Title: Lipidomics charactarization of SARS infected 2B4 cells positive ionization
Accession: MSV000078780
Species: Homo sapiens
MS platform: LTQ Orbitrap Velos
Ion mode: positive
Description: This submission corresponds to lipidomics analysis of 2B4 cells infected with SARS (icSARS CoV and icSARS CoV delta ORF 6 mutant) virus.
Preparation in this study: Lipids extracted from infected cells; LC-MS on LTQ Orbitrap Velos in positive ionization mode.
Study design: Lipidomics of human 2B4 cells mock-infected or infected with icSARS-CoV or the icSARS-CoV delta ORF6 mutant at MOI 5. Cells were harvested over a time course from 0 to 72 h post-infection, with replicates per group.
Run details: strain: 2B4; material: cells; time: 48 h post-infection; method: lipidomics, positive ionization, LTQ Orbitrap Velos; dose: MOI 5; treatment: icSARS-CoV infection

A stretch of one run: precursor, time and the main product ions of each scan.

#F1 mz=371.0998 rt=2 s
Peak m/z: 91.0574 149.0446 266.9995 268.9776 281.0505 285.0091 299.0611 355.0693
Height: 15 6 3 8 4 100 6 36

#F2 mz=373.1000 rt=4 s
Peak m/z: 91.0574 93.0541 187.0947 266.9899 268.9944 270.9751 285.0094 286.0092 287.0063 301.0584 357.0670
Height: 18 5 4 4 5 8 24 15 100 3 53

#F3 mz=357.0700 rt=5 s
Peak m/z: 135.0727 180.9297 245.1573 267.0120 267.9822 268.9932 270.9668 285.0928 286.0819 286.9807 296.8533 298.8820 316.0022 339.1457 340.1462 340.9900
Height: 3 9 4 32 32 100 5 4 6 15 7 4 3 14 7 13

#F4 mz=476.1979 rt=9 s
Peak m/z: 220.9955 295.0025 369.0875 420.2133 443.1288 458.3239 459.1665
Height: 8 4 30 4 7 11 100

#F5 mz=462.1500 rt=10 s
Peak m/z: 347.9739 367.8939 399.0601 420.8513 438.7237 443.3978 444.1136 445.0878
Height: 4 5 5 19 5 3 15 100

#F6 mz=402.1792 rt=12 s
Peak m/z: 283.2628 284.2668 302.8729 312.2977 326.9085 344.8344 344.8841 344.9770 383.3286 396.8575
Height: 100 4 9 4 3 3 4 8 3 6

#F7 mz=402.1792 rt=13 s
Peak m/z: 256.2959 283.2227 284.1994 285.1196 287.9174 308.9204 312.2939 313.3200 325.0062 326.1411 329.2553 330.3282 338.4028 340.2716 341.2535 342.1700 343.1019 356.1238 358.0694 360.2715 360.9871 365.3331 366.1967 371.2880 384.2987 385.1286 385.7668 386.8899 392.9207
Height: 4 100 8 3 6 4 8 4 4 6 3 3 5 4 4 5 4 5 6 7 13 4 9 5 52 82 10 12 10

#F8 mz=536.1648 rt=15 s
Peak m/z: 149.0446 167.0551 221.0841 223.0631 239.0944 281.0506 299.0611 326.9648 341.0171 344.9759 359.0279 415.0357
Height: 44 15 10 9 5 61 100 3 8 23 14 34

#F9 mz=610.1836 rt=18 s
Peak m/z: 91.0574 149.0446 167.0548 221.0840 239.0946 281.0503 285.0091 299.0611 344.9760 355.0693 400.9840 415.0352 418.9947
Height: 4 12 4 23 14 11 34 19 6 100 10 7 6

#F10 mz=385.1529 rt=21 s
Peak m/z: 129.0421 197.0756 215.0403 221.0654 227.0690 239.1165 243.2433 247.2705 255.2696 270.8841 273.1207 281.2120 287.1538 291.0696 295.0688 297.0215 303.1468 309.2319 321.2507 323.2063 325.1855 327.2035 329.9818 339.3547 341.1838 343.2376 344.1086 349.3835 357.1916 363.4022 366.4226 367.2142 368.1373 369.1305 375.8999 377.1287
Height: 4 4 5 6 9 4 4 4 6 4 12 5 5 9 36 5 6 4 4 7 14 5 4 5 6 6 7 11 16 7 19 100 34 39 6 5

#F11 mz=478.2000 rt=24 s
Peak m/z: 93.0149 172.0248 176.0543 188.8474 255.9903 259.7428 289.3412 402.2640 417.7691 418.9940 434.9433 459.2710 460.2340 460.2745 463.6729 478.2037
Height: 9 10 9 11 9 10 10 11 9 30 9 20 27 32 10 100

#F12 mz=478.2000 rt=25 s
Peak m/z: 337.2855 370.2033 371.1018 380.2372 398.1588 401.2554 415.2963 416.3590 418.2778 421.2940 424.4420 429.1908 432.2394 433.2930 434.2125 442.2707 443.2965 445.2022 450.2068 456.4133 459.3721 460.2401 461.1703 461.9909 468.9439 469.9392
Height: 4 4 11 3 4 3 4 7 7 4 3 6 6 4 12 11 20 5 4 6 19 100 77 6 26 9
